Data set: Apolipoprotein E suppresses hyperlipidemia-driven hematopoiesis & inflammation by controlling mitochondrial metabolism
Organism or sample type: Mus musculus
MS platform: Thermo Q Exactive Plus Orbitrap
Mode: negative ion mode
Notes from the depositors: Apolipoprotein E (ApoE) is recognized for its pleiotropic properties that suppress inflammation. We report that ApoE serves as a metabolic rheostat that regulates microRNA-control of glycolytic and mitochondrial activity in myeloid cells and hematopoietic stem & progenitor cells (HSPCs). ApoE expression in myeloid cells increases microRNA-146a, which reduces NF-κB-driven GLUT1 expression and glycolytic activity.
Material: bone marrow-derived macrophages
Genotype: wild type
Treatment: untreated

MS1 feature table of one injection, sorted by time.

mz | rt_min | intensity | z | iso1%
200.1012 | 5.35 | 1.4e5 | - | -
220.7672 | 5.35 | 1.3e5 | - | -
174.9070 | 5.35 | 1.2e5 | - | -
173.1259 | 5.35 | 9.7e4 | - | -
239.0905 | 5.35 | 9.7e4 | - | -
267.9829 | 5.35 | 9.2e4 | - | -
176.8499 | 5.35 | 8.4e4 | - | -
351.1124 | 5.35 | 8.2e4 | - | -
301.2025 | 5.35 | 7.8e4 | - | -
120.0168 | 5.35 | 7.3e4 | - | -
299.1868 | 5.35 | 7.0e4 | - | -
121.9998 | 5.35 | 6.9e4 | - | -
365.1646 | 5.35 | 6.2e4 | - | -
243.1604 | 5.38 | 6.9e5 | 1 | 14
303.0490 | 5.38 | 6.9e5 | - | -
115.0402 | 5.38 | 6.2e5 | - | -
243.1240 | 5.38 | 5.8e5 | 1 | 15
209.0458 | 5.38 | 4.7e5 | - | -
211.0979 | 5.38 | 4.6e5 | 1 | 13
215.1291 | 5.38 | 4.5e5 | - | -
255.1232 | 5.38 | 2.9e5 | - | -
163.8967 | 5.38 | 2.6e5 | - | -
416.0228 | 5.38 | 2.4e5 | - | -
253.1061 | 5.38 | 2.1e5 | - | -
277.0600 | 5.38 | 2.0e5 | - | -
288.0641 | 5.38 | 1.9e5 | - | -
136.9914 | 5.38 | 1.9e5 | - | -
391.2863 | 5.38 | 1.8e5 | - | -
269.1398 | 5.38 | 1.6e5 | - | -
205.0873 | 5.38 | 1.6e5 | - | -
125.9003 | 5.38 | 1.5e5 | - | -
269.0800 | 5.38 | 1.5e5 | - | -
237.0770 | 5.38 | 1.4e5 | - | -
885.5582 | 5.38 | 1.3e5 | - | -
171.0952 | 5.38 | 1.2e5 | - | -
273.2073 | 5.38 | 8.6e4 | - | -
279.0572 | 5.38 | 8.0e4 | - | -
183.1394 | 5.38 | 7.9e4 | - | -
171.5684 | 5.38 | 7.9e4 | - | -
270.7381 | 5.38 | 7.0e4 | - | -
